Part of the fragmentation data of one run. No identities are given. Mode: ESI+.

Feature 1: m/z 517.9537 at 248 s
{"peakList": {"89.059": 8, "133.086": 27, "261.131": 10, "393.207": 9, "501.248": 7, "515.933": 100, "516.271": 42}}

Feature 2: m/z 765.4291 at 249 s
{"peakList": {"89.059": 39, "133.086": 28, "175.098": 19, "177.110": 26, "375.198": 12, "645.034": 10, "754.924": 21, "755.432": 11, "762.349": 11, "762.408": 100, "762.902": 66, "763.433": 47}}

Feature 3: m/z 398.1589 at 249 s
{"peakList": {"146.082": 6, "172.098": 9, "183.017": 2, "209.028": 2, "210.037": 29, "211.041": 4, "212.025": 2, "221.108": 38, "222.113": 7, "247.121": 7, "248.126": 2, "253.080": 100, "254.083": 11, "255.082": 4, "268.857": 2, "279.094": 26, "279.856": 2, "280.097": 5, "306.880": 2}}

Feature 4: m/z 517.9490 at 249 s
{"peakList": {"89.058": 6, "95.086": 2, "133.085": 13, "240.062": 2, "314.122": 2, "349.188": 4, "437.228": 5, "473.998": 2, "481.265": 6, "515.935": 22, "516.268": 22, "517.941": 100}}

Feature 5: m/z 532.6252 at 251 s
{"peakList": {"89.061": 14, "133.084": 14, "217.105": 11, "254.141": 10, "305.157": 9, "349.182": 15, "393.212": 18, "437.237": 19, "449.859": 8, "507.221": 8, "525.291": 13, "530.609": 100, "530.948": 71}}

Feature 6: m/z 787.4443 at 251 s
{"peakList": {"133.084": 77, "177.113": 51, "239.149": 19, "360.203": 20, "507.283": 24, "525.295": 15, "688.269": 16, "776.942": 18, "784.420": 70, "784.867": 21, "784.924": 100, "785.453": 44, "785.929": 33}}

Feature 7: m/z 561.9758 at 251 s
{"peakList": {"89.058": 19, "133.085": 15, "287.143": 14, "349.181": 19, "435.812": 13, "437.236": 12, "525.275": 17, "543.247": 12, "552.614": 13, "559.301": 17, "559.959": 45, "560.290": 51, "561.969": 100}}

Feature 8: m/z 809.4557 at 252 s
{"peakList": {"89.059": 5, "133.084": 9, "177.113": 6, "283.176": 5, "724.048": 5, "806.433": 16, "806.930": 16, "807.458": 10, "809.447": 100}}

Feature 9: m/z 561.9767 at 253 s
{"peakList": {"89.060": 5, "133.087": 17, "175.097": 4, "177.114": 4, "208.967": 3, "378.079": 3, "393.198": 4, "394.212": 3, "482.272": 4, "494.905": 4, "497.552": 3, "525.284": 6, "559.966": 24, "560.297": 24, "561.970": 100}}

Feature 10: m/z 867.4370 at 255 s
{"peakList": {"87.044": 2, "89.058": 3, "133.090": 2, "180.104": 5, "274.105": 2, "275.100": 4, "291.168": 4, "301.151": 2, "303.169": 25, "304.169": 7, "320.161": 3, "428.183": 2, "440.179": 100, "441.182": 21, "442.177": 3, "468.252": 2, "469.246": 2, "563.249": 2, "565.261": 19, "566.264": 8, "593.326": 3, "865.398": 2, "867.425": 15}}

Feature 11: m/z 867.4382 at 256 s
{"peakList": {"133.086": 5, "180.100": 17, "221.137": 3, "275.098": 3, "291.170": 5, "303.169": 38, "304.170": 10, "440.177": 100, "441.178": 18, "442.179": 5, "469.243": 5, "565.262": 34, "566.261": 8, "593.339": 3, "594.339": 3}}

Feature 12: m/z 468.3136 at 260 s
{"peakList": {"83.060": 7, "95.061": 6, "109.099": 4, "110.071": 100, "111.077": 4, "112.087": 6, "155.106": 4, "156.077": 31, "406.314": 4, "422.308": 20, "423.302": 13, "468.308": 69}}

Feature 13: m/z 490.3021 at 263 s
{"peakList": {"75.044": 5, "105.071": 2, "117.069": 2, "117.997": 2, "128.064": 2, "129.070": 7, "131.085": 8, "141.070": 21, "142.073": 4, "154.075": 2, "158.109": 2, "167.085": 2, "169.101": 11, "170.102": 4, "180.112": 2, "187.071": 2, "202.122": 3, "216.138": 2, "221.116": 8, "222.121": 2, "248.157": 2, "250.158": 3, "253.024": 2, "262.160": 14, "280.174": 2, "408.234": 3, "409.229": 2, "426.249": 4, "436.268": 4, "454.274": 100, "455.280": 21, "456.284": 3, "457.280": 2, "472.285": 48, "473.289": 17, "490.295": 25}}

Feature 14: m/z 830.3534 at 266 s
{"peakList": {"180.099": 49, "211.105": 5, "239.094": 5, "301.152": 7, "302.165": 6, "303.171": 100, "304.174": 30, "403.094": 7, "528.184": 22}}

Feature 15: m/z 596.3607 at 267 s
{"peakList": {"89.060": 2, "126.091": 1, "133.084": 3, "166.086": 6, "177.114": 1, "180.102": 2, "200.079": 1, "232.044": 1, "262.922": 1, "299.144": 1, "303.166": 3, "327.157": 1, "343.165": 8, "344.170": 24, "344.787": 1, "345.180": 71, "346.182": 12, "347.188": 3, "464.263": 1, "468.242": 4, "469.246": 2, "470.263": 100, "471.268": 36, "472.269": 8, "593.335": 9, "594.330": 1}}

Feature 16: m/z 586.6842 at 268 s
{"peakList": {"124.081": 3, "166.090": 3, "221.134": 2, "343.165": 100, "344.171": 8, "421.255": 2, "464.212": 6, "465.239": 5, "466.232": 11, "467.239": 18, "495.885": 3, "502.399": 3}}

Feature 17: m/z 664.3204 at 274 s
{"peakList": {"70.067": 6, "157.104": 7, "426.201": 7, "444.202": 11, "452.260": 17, "453.252": 6, "470.273": 38, "471.271": 15, "488.280": 100, "489.284": 24, "526.241": 6, "544.747": 5, "602.019": 6, "622.030": 7, "646.348": 6, "664.311": 51}}

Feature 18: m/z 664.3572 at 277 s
{"peakList": {"131.088": 3, "171.114": 5, "172.119": 2, "279.699": 2, "417.109": 2, "466.275": 51, "467.274": 12, "483.068": 2, "484.287": 68, "485.287": 25, "486.291": 3, "502.295": 26, "503.296": 6, "567.069": 2, "602.032": 2, "606.892": 2, "622.035": 5, "646.337": 8, "647.337": 3, "664.349": 100}}

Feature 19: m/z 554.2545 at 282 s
{"peakList": {"196.979": 2, "199.835": 3, "297.988": 3, "500.208": 3, "518.241": 3, "536.233": 11, "538.246": 3, "554.247": 100}}

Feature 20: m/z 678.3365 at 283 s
{"peakList": {"171.117": 5, "189.129": 5, "250.160": 4, "426.192": 13, "444.200": 10, "445.201": 3, "449.800": 2, "466.276": 17, "467.273": 4, "468.278": 3, "484.285": 47, "485.287": 18, "486.291": 4, "500.276": 5, "502.295": 100, "503.298": 45, "504.307": 6, "534.939": 4, "660.325": 3, "678.330": 86}}

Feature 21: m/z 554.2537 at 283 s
{"peakList": {"120.081": 4, "209.028": 4, "397.087": 5, "464.821": 4, "518.223": 6, "536.243": 24, "554.247": 100}}

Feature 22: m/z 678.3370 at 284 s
{"peakList": {"113.023": 1, "159.029": 1, "171.116": 7, "189.128": 6, "250.160": 7, "280.168": 2, "426.194": 7, "427.193": 3, "444.202": 15, "445.208": 5, "466.274": 20, "467.278": 7, "468.280": 2, "482.271": 1, "483.279": 1, "484.285": 58, "485.287": 21, "486.296": 4, "487.296": 1, "500.281": 6, "501.284": 2, "502.296": 100, "503.298": 41, "504.300": 7, "678.328": 99}}

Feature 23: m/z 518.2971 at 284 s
{"peakList": {"91.052": 4, "145.065": 4, "167.086": 3, "177.052": 3, "187.112": 17, "200.143": 3, "201.091": 4, "207.063": 3, "219.103": 41, "220.102": 4, "249.111": 100, "250.116": 12, "250.167": 5, "252.115": 2, "262.158": 24, "263.162": 5, "264.173": 10, "265.177": 3, "280.162": 2, "281.169": 3, "468.259": 3, "482.271": 8, "498.265": 19, "499.266": 7, "500.278": 16, "501.279": 8, "515.278": 2, "516.278": 23}}

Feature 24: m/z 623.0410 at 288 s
{"peakList": {"331.951": 8, "351.962": 7, "373.963": 5, "393.969": 13, "413.979": 6, "415.974": 12, "455.986": 9, "457.981": 7, "475.992": 14, "477.989": 28, "478.988": 5, "540.006": 100, "541.010": 12, "558.017": 25}}

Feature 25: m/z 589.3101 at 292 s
{"peakList": {"299.141": 5, "348.211": 29, "392.196": 14, "404.201": 6, "405.203": 7, "406.213": 14, "421.236": 24, "422.239": 6, "440.177": 4, "447.240": 7, "453.266": 7, "464.216": 100, "465.223": 86, "466.229": 31, "467.236": 9, "589.304": 28}}

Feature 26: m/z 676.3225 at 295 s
{"peakList": {"191.072": 4, "192.071": 1, "233.116": 100, "234.121": 15, "235.125": 2, "444.206": 5, "482.271": 3, "483.270": 1, "500.279": 21, "501.286": 7, "502.256": 1, "676.313": 9}}

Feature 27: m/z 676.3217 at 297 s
{"peakList": {"180.099": 1, "191.072": 3, "232.905": 1, "233.117": 100, "234.120": 14, "235.125": 2, "444.222": 3, "482.271": 7, "483.276": 2, "500.279": 22, "501.280": 5, "502.277": 1, "558.241": 1, "562.216": 2, "567.456": 1, "676.313": 6}}

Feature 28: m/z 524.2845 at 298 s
{"peakList": {"171.128": 3, "462.276": 61, "463.226": 3, "463.276": 17, "464.283": 5, "466.265": 8, "484.284": 8, "485.285": 5, "502.306": 3, "506.264": 22, "507.270": 10, "524.278": 100}}

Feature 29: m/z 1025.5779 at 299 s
{"peakList": {"502.298": 14, "503.305": 6, "504.300": 2, "524.214": 2, "524.277": 100, "525.283": 38, "526.279": 9, "527.310": 2, "546.257": 2, "946.346": 1}}

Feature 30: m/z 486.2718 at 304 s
{"peakList": {"177.055": 22, "219.101": 100, "220.104": 10, "235.175": 5, "427.145": 9, "447.231": 7, "465.256": 8, "468.253": 14, "469.254": 7, "470.264": 8}}

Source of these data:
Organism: Homo sapiens
Acquired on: maXis
Preparation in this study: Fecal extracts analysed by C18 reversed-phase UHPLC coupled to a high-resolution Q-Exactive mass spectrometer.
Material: feces
Clinical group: Crohn's disease
Dataset: IBD Severity Part 2 Human Samples
Keywords: Human, IBD, Fecal, Serum
